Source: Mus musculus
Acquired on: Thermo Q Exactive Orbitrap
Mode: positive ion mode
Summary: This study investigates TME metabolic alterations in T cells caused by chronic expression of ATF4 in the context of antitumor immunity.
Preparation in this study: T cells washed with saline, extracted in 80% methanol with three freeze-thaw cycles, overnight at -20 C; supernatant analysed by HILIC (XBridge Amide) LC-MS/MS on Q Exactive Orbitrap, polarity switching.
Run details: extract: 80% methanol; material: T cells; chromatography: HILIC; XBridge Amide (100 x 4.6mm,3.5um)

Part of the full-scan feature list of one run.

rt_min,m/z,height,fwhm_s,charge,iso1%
2.02,104.1069,5.5e5,27,-,-
2.02,84.0637,5.1e5,116,-,-
2.02,202.1547,3.4e5,32,1,11
2.02,205.1696,2.5e5,13,-,-
2.02,226.1183,2.2e5,51,-,-
2.02,138.1023,2.2e5,32,-,-
2.02,112.0869,2.2e5,35,-,-
2.02,145.1335,1.8e5,34,-,-
2.02,191.1540,1.2e5,13,-,-
2.02,170.1286,1.2e5,32,-,-
2.02,181.1080,1.1e5,52,-,-
2.02,212.1179,6.1e4,30,-,-
2.02,178.1336,5.5e4,27,-,-
2.02,198.1599,5.0e4,30,-,-
2.02,190.1183,4.7e4,29,-,-
2.02,207.1853,4.2e4,35,-,-
2.02,114.1026,3.6e4,32,-,-
2.02,156.1494,3.3e4,64,-,-
2.02,182.1286,3.3e4,37,-,-
2.02,139.0943,3.2e4,32,-,-
2.02,150.0912,2.9e4,29,-,-
2.02,208.1806,2.8e4,27,-,-
2.02,137.0583,2.7e4,10,-,-
2.05,226.1546,2.7e5,37,-,-
2.05,223.1550,4.9e4,32,-,-
2.05,240.1339,4.0e4,59,-,-
2.05,209.1646,3.3e4,27,-,-
2.05,192.1129,3.1e4,25,-,-
2.05,202.1077,3.0e4,81,-,-
2.05,203.1175,2.8e4,42,-,-
2.08,133.0990,2.6e5,17,-,-
2.08,228.1127,4.6e4,41,-,-
2.08,147.0551,3.8e4,51,-,-
2.08,173.1396,2.6e4,39,-,-
2.08,268.1652,2.5e4,52,-,-
2.10,132.1154,6.9e4,56,-,-
2.10,258.1234,3.1e4,22,-,-
2.10,246.0984,2.9e4,25,-,-
2.10,115.1229,2.8e4,20,-,-
2.13,89.1073,5.7e5,30,-,-
2.13,132.0859,1.1e5,24,-,-
2.13,144.1491,4.9e4,34,-,-
2.13,194.1285,3.4e4,46,-,-
2.13,269.1856,3.4e4,42,-,-
2.13,165.1384,3.4e4,30,-,-
2.13,116.1069,3.0e4,17,-,-
2.13,208.1442,2.7e4,29,-,-
2.16,167.0813,7.0e4,61,-,-
2.16,159.0764,3.1e4,71,-,-
2.16,242.1859,2.4e4,27,-,-
2.16,250.1544,2.3e4,14,-,-
2.19,254.1495,2.9e4,69,-,-
2.19,173.0707,2.9e4,30,-,-
2.19,206.1730,2.8e4,24,-,-
2.19,178.0973,2.7e4,24,-,-
2.19,154.8802,2.3e4,7,-,-
2.22,154.0972,1.1e5,37,-,-
2.22,84.0574,9.4e4,112,-,-
2.22,214.1183,5.9e4,56,-,-
2.22,214.1336,5.3e4,46,-,-
2.22,152.0816,4.8e4,57,-,-
2.22,195.0762,4.4e4,57,-,-
2.22,193.1697,3.6e4,32,-,-
2.22,285.1916,3.6e4,27,-,-
2.22,105.0659,3.3e4,72,-,-
2.22,163.1228,3.1e4,17,-,-
2.22,215.1024,2.8e4,62,-,-
2.22,156.1128,2.8e4,19,-,-
2.24,194.0921,5.0e4,32,-,-
2.24,166.0933,4.8e4,22,-,-
2.24,146.1288,4.4e4,39,-,-
2.24,227.1582,3.5e4,57,-,-
2.24,230.1492,3.5e4,47,-,-
2.24,315.2383,2.7e4,29,-,-
2.24,168.0959,2.3e4,30,-,-
2.27,252.1087,5.5e4,44,-,-
2.27,336.1924,3.6e4,46,-,-
2.27,251.1286,2.6e4,22,-,-
2.30,244.1188,4.4e4,52,-,-
2.30,83.0516,2.8e4,39,-,-
2.30,140.0703,2.5e4,15,-,-
2.30,60.0559,2.5e4,17,-,-
2.30,103.0865,2.4e4,17,-,-
2.33,132.1197,1.7e5,19,-,-
2.33,118.1010,3.7e4,39,-,-
2.33,138.0546,3.4e4,76,-,-
2.33,140.1067,2.5e4,30,-,-
2.33,210.0870,2.4e4,19,-,-
2.33,127.0583,2.3e4,15,-,-
2.36,132.0660,1.4e5,46,-,-
2.36,150.0757,7.8e4,64,-,-
2.36,188.8255,3.6e4,22,-,-
2.36,180.0766,2.9e4,76,-,-
2.39,190.0972,6.6e4,52,-,-
2.39,319.1658,6.1e4,8,-,-
2.39,156.1382,3.3e4,25,-,-
2.41,181.0283,2.6e5,74,-,-
2.41,222.0547,1.1e5,42,-,-
2.41,170.8542,6.3e4,54,-,-
2.41,206.0773,6.2e4,30,-,-
2.41,183.1239,5.5e4,61,-,-
2.41,203.2229,4.1e4,17,-,-
2.41,137.9435,3.8e4,69,-,-
2.41,237.9786,3.6e4,49,-,-
2.41,175.1188,3.3e4,17,-,-
2.41,80.0369,3.2e4,20,-,-
2.41,188.2006,2.6e4,45,-,-
2.41,135.1012,2.6e4,37,-,-
2.41,272.1851,2.5e4,25,-,-
2.41,219.9462,2.5e4,12,-,-
2.44,133.1071,1.8e5,22,-,-
2.44,222.0048,4.0e4,17,-,-
2.44,316.9195,3.8e4,72,-,-
2.44,244.7866,3.8e4,49,-,-
2.44,168.0937,2.6e4,23,-,-
2.44,183.0611,2.4e4,13,-,-
2.47,128.0707,6.2e5,13,-,-
2.47,225.0717,3.7e4,27,-,-
2.47,256.1751,2.7e4,35,-,-
2.47,80.9478,2.6e4,27,-,-
2.50,122.9641,7.7e4,71,-,-
2.50,241.0492,5.3e4,35,-,-
2.50,247.1663,3.6e4,28,-,-
2.50,215.1753,2.8e4,27,-,-
2.50,228.8127,2.8e4,20,-,-
2.50,304.7421,2.4e4,13,-,-
2.53,118.0824,1.4e5,40,-,-
2.53,166.0935,6.4e4,22,-,-
2.53,186.8281,4.7e4,35,-,-
2.53,200.0228,3.4e4,37,-,-
2.53,230.8098,3.4e4,10,-,-
2.53,217.1544,3.1e4,40,-,-
2.53,115.1230,3.0e4,15,-,-
2.53,320.7158,2.8e4,10,-,-
2.53,118.1225,2.8e4,42,-,-
2.53,94.9296,2.7e4,17,-,-
2.53,201.1598,2.7e4,17,-,-
2.53,229.1179,2.5e4,19,-,-
2.53,378.6742,2.3e4,7,-,-
2.55,118.0821,1.3e5,40,-,-
2.55,83.0577,6.5e4,28,-,-
2.55,158.1652,3.6e4,66,-,-
2.55,160.9013,2.8e4,15,-,-
2.55,154.8802,2.7e4,15,-,-
2.58,193.9978,2.8e4,25,-,-
2.58,212.1179,2.4e4,20,-,-
2.61,132.1237,3.6e4,28,-,-
2.61,134.1175,2.6e4,15,-,-
2.64,191.1178,2.6e4,17,-,-
2.64,106.0684,2.5e4,8,-,-
2.64,85.0760,2.5e4,17,-,-
2.67,132.0968,5.7e5,42,-,-
2.67,533.3500,3.0e5,8,1,32
2.67,497.2789,2.0e5,8,1,27
2.67,535.2348,1.7e5,7,-,-
2.67,551.2088,1.7e5,8,-,-
2.67,591.4027,1.6e5,12,1,44
2.67,606.3907,7.4e4,5,-,-
2.67,123.0791,7.0e4,35,-,-
2.67,440.2671,6.6e4,7,-,-
2.67,658.3253,6.1e4,7,-,-
2.67,178.1337,3.9e4,32,-,-
2.67,258.1235,2.9e4,34,-,-
2.67,61.0286,2.6e4,27,-,-
2.67,202.1225,2.3e4,13,-,-
2.69,83.0635,5.8e4,17,-,-
2.69,168.1227,4.1e4,49,-,-
2.69,254.1605,3.5e4,61,-,-
2.69,160.0966,3.2e4,61,-,-
2.69,147.0550,2.7e4,13,-,-
2.69,175.1312,2.5e4,18,-,-
2.69,98.0601,2.4e4,13,-,-
2.72,120.9662,6.9e5,17,-,-
2.72,132.1132,1.0e5,10,-,-
2.72,655.3126,4.0e4,10,-,-
2.72,90.1107,2.7e4,28,-,-
2.72,193.1446,2.7e4,27,-,-
2.72,136.0866,2.6e4,20,-,-
2.72,118.0954,2.6e4,8,-,-
2.72,140.0697,2.6e4,22,-,-
2.72,190.1184,2.6e4,25,-,-
2.75,132.0845,1.4e5,40,-,-
2.75,406.2328,8.9e4,8,-,-
2.75,508.3181,8.2e4,8,-,-
2.75,126.0741,5.4e4,81,-,-
2.75,161.0707,2.8e4,17,-,-
2.78,123.0552,5.7e5,17,-,-
2.78,416.2669,1.0e5,7,-,-
2.78,403.1100,6.3e4,8,-,-
2.78,132.0790,3.0e4,18,-,-
2.81,132.0969,6.0e5,38,-,-
2.81,672.3411,1.5e5,13,1,30
2.81,132.1191,1.2e5,48,-,-
2.81,389.0942,8.4e4,7,-,-
2.81,373.1200,6.6e4,7,-,-
2.81,387.1360,6.1e4,8,-,-
2.81,81.0423,2.9e4,13,-,-
2.81,75.0310,2.4e4,10,-,-
2.83,118.0827,1.3e5,15,-,-
2.83,133.0792,4.7e4,54,-,-
2.86,792.5727,1.9e5,8,1,44
2.86,72.7013,1.8e5,8,-,-
2.86,764.5405,6.9e4,7,-,-
2.86,179.0926,2.4e4,23,-,-
2.89,637.3018,5.8e5,8,1,40
2.89,695.3566,5.5e5,8,1,38
2.89,659.2857,1.7e5,8,-,-
2.89,700.3117,1.1e5,7,-,-
2.89,768.3973,9.0e4,7,-,-
2.89,132.1248,3.8e4,10,-,-
2.92,668.3099,1.8e5,7,-,-
2.92,554.1751,1.4e5,7,-,-
2.92,132.0847,9.8e4,37,-,-
2.92,628.1941,8.6e4,7,-,-
2.92,704.3306,8.1e4,10,-,-
2.92,132.1209,7.9e4,12,-,-
2.92,269.1070,3.1e4,45,-,-
2.92,136.0504,2.5e4,20,-,-
2.92,685.4317,2.3e4,7,-,-
2.94,721.5053,1.3e5,12,1,47
2.94,713.4202,1.3e5,7,-,-
2.94,575.4890,3.2e4,7,-,-
2.97,583.3765,1.9e5,7,2,77
2.97,663.4506,1.1e5,18,-,-
2.97,702.4114,7.7e4,8,-,-
2.97,566.4384,6.4e4,12,-,-
3.00,538.4442,5.0e5,7,-,-
3.00,523.2457,3.9e5,7,-,-
3.00,527.3225,3.1e5,7,-,-
3.00,342.1806,5.9e4,71,-,-
3.03,399.2503,6.5e5,5,-,-
3.03,430.2435,5.3e5,7,-,-
3.03,537.5357,2.6e5,12,-,-
3.03,536.5042,1.7e5,7,-,-
3.03,305.2476,1.7e5,8,-,-
3.03,510.4887,1.6e5,8,-,-
3.03,276.1341,1.0e5,32,-,-
3.05,85.5037,6.3e5,8,-,-
3.05,85.5022,3.3e5,10,-,-
3.05,764.5425,2.8e5,7,-,-
3.05,386.2086,2.4e5,7,-,-
3.05,291.1930,2.0e5,7,-,-
3.05,809.5631,1.9e5,8,-,-
3.05,565.5668,1.9e5,13,1,42
3.05,449.3481,1.2e5,13,-,-
3.05,364.3422,1.1e5,7,-,-
3.05,67.0292,8.9e4,102,-,-
3.08,394.3523,5.1e5,7,-,-
3.08,393.3277,4.7e5,5,-,-
3.08,380.3371,4.3e5,5,-,-
3.08,361.2337,4.3e5,12,-,-
3.08,428.3560,3.7e5,7,-,-
3.08,496.4202,3.7e5,5,-,-
3.08,350.3273,3.3e5,5,-,-
3.08,415.2803,2.7e5,7,-,-
3.08,174.1319,2.2e5,20,-,-
3.08,554.4386,2.1e5,7,-,-
3.08,520.5084,2.1e5,12,-,-
3.08,459.3090,2.0e5,5,-,-
3.08,465.3067,1.9e5,8,-,-
3.08,792.5726,1.9e5,13,-,-
3.08,98.5709,1.7e5,8,-,-
3.08,328.3206,1.5e5,8,-,-
3.08,794.5881,1.2e5,10,-,-
3.08,584.5252,1.0e5,8,-,-
3.08,174.1125,9.0e4,10,-,-
3.08,251.1503,8.0e4,65,-,-
3.08,130.0499,6.9e4,12,-,-
3.11,132.0972,5.8e5,65,-,-
3.11,407.3012,5.1e5,10,1,34
3.11,540.4469,3.4e5,7,-,-
3.11,526.3608,3.2e5,7,-,-
3.11,413.2552,2.6e5,8,-,-
3.11,421.3169,2.5e5,12,-,-
3.11,471.3063,1.8e5,7,-,-
3.11,738.5263,1.6e5,8,-,-
3.11,200.1029,1.1e5,68,-,-
3.11,228.1340,9.3e4,97,-,-
3.11,289.1869,9.1e4,25,-,-
3.14,584.4731,5.5e5,7,-,-
3.14,437.1935,5.2e5,5,-,-
3.14,512.4158,4.7e5,8,-,-
3.14,533.3454,4.5e5,5,-,-
3.14,300.1988,4.3e5,8,-,-
3.14,468.3891,4.0e5,7,-,-
3.14,474.2681,3.1e5,5,-,-
3.14,561.3758,2.7e5,7,-,-
3.14,532.3849,1.8e5,7,-,-
3.14,345.1867,1.3e5,7,-,-
3.14,258.1702,1.3e5,10,-,-
3.14,272.1857,1.1e5,10,-,-
3.14,288.1804,1.0e5,20,-,-
3.16,335.2214,6.3e5,7,-,-
3.16,577.3709,4.7e5,7,-,-
3.16,163.1118,3.9e5,7,-,-
3.16,343.1890,3.7e5,10,-,-
3.16,693.4527,2.1e5,5,-,-
3.16,629.5022,1.4e5,7,-,-
3.16,285.0944,1.3e5,10,-,-
3.16,206.0775,4.4e4,29,-,-
3.19,267.1226,6.6e5,7,-,-
3.19,600.4681,5.7e5,7,-,-
3.19,518.2748,5.0e5,7,-,-
3.19,121.0649,4.8e5,10,-,-
3.19,621.3960,4.7e5,7,-,-
3.19,644.4935,4.2e5,7,-,-
3.19,504.2592,2.6e5,7,-,-
3.19,800.3865,2.4e5,8,-,-
3.19,716.5504,2.0e5,7,-,-
3.19,737.4805,1.9e5,7,-,-
3.19,236.1222,1.5e5,67,-,-
3.19,369.1688,1.2e5,8,-,-
3.19,418.1993,9.1e4,8,-,-
3.19,520.2549,8.6e4,7,-,-
3.19,464.2314,7.3e4,7,-,-
3.19,252.1092,6.6e4,39,-,-
3.19,205.0971,6.5e4,30,-,-
3.19,149.0710,5.6e4,27,-,-
3.19,225.1233,4.3e4,30,-,-
3.22,716.3294,6.2e5,7,-,-
3.22,705.4084,3.9e5,5,-,-
3.22,688.5191,3.3e5,7,-,-
3.22,446.2180,2.9e5,5,-,-
3.22,689.4339,2.8e5,7,-,-
3.22,353.2190,1.9e5,7,-,-
3.22,263.0816,1.8e5,5,-,-
3.22,506.2749,1.3e5,8,-,-
3.22,423.2959,1.2e5,7,-,-
3.22,209.1284,8.3e4,30,-,-
3.22,364.2325,7.7e4,7,-,-
3.22,323.2444,7.7e4,7,-,-
3.22,580.3111,7.4e4,7,-,-
3.22,256.1545,7.3e4,8,-,-
3.22,318.1911,7.2e4,13,-,-
3.22,181.1222,6.9e4,25,-,-
3.25,408.3681,3.1e5,7,-,-
3.25,351.2391,3.1e5,7,-,-
3.25,396.2252,2.8e5,7,-,-
3.25,766.5214,2.8e5,7,1,53
3.25,279.0933,2.2e5,8,-,-
3.25,274.1648,2.1e5,7,-,-
3.25,358.1527,1.9e5,7,-,-
3.25,259.1764,1.6e5,88,-,-
3.25,536.2494,1.2e5,12,-,-
3.25,262.1648,1.1e5,5,-,-
3.25,365.2544,9.9e4,7,-,-
3.25,132.1131,9.1e4,7,-,-
3.25,144.0808,7.9e4,20,-,-
3.25,154.0974,6.6e4,34,-,-
3.25,196.1638,6.1e4,27,-,-
3.25,385.1630,6.0e4,17,-,-
3.25,130.0652,5.4e4,8,-,-
3.28,415.2189,6.7e5,19,-,-
3.28,418.1857,6.3e5,7,-,-
3.28,214.1801,4.4e5,8,-,-
3.28,432.2963,3.0e5,7,-,-
3.28,234.1486,2.0e5,35,-,-
3.28,233.1174,1.6e5,7,-,-
3.28,320.2067,1.5e5,8,-,-
3.28,505.2432,9.0e4,10,-,-
3.28,95.0239,8.2e4,126,-,-
3.28,102.0550,6.6e4,27,-,-
3.28,341.1359,6.2e4,10,-,-
3.30,231.1338,3.7e5,7,-,-
3.30,576.3686,1.6e5,7,2,45
3.30,585.2698,1.1e5,7,-,-
3.30,457.3271,8.2e4,8,-,-
3.30,260.1857,4.5e4,10,-,-
3.30,229.1007,4.5e4,8,-,-
3.33,699.4042,3.6e5,5,-,-
3.33,283.1174,3.2e5,22,-,-
3.33,522.2694,1.7e5,13,-,-
3.33,407.2649,1.4e5,10,-,-
3.33,425.1565,1.2e5,7,-,-
3.33,288.2533,6.0e4,8,-,-
3.33,201.1679,5.2e4,24,-,-
3.33,80.9931,5.0e4,18,-,-
3.33,405.2848,4.3e4,10,-,-
3.33,200.1839,4.2e4,25,-,-
3.36,207.1591,6.9e5,7,-,-
3.36,224.1855,5.7e5,8,-,-
3.36,448.2326,3.3e5,12,1,28
3.36,119.0484,1.0e5,22,-,-
3.36,648.6280,9.9e4,35,-,-
3.36,132.1192,8.9e4,19,-,-
3.36,469.1616,8.1e4,7,-,-
3.36,293.1744,7.7e4,7,-,-
3.36,155.0815,7.4e4,35,-,-
3.36,222.0548,7.2e4,34,-,-
3.36,118.0900,7.2e4,15,-,-
3.36,250.1437,7.1e4,29,-,-
3.36,126.0661,5.0e4,27,-,-
3.36,242.1750,4.5e4,10,-,-
3.36,132.1242,3.6e4,13,-,-
3.39,372.2375,2.9e5,7,-,-
3.39,180.1019,2.1e5,7,-,-
3.39,212.1028,2.0e5,230,-,-
3.39,501.3534,1.1e5,12,-,-
3.39,88.1121,7.0e4,34,-,-
3.39,83.0628,6.5e4,15,-,-
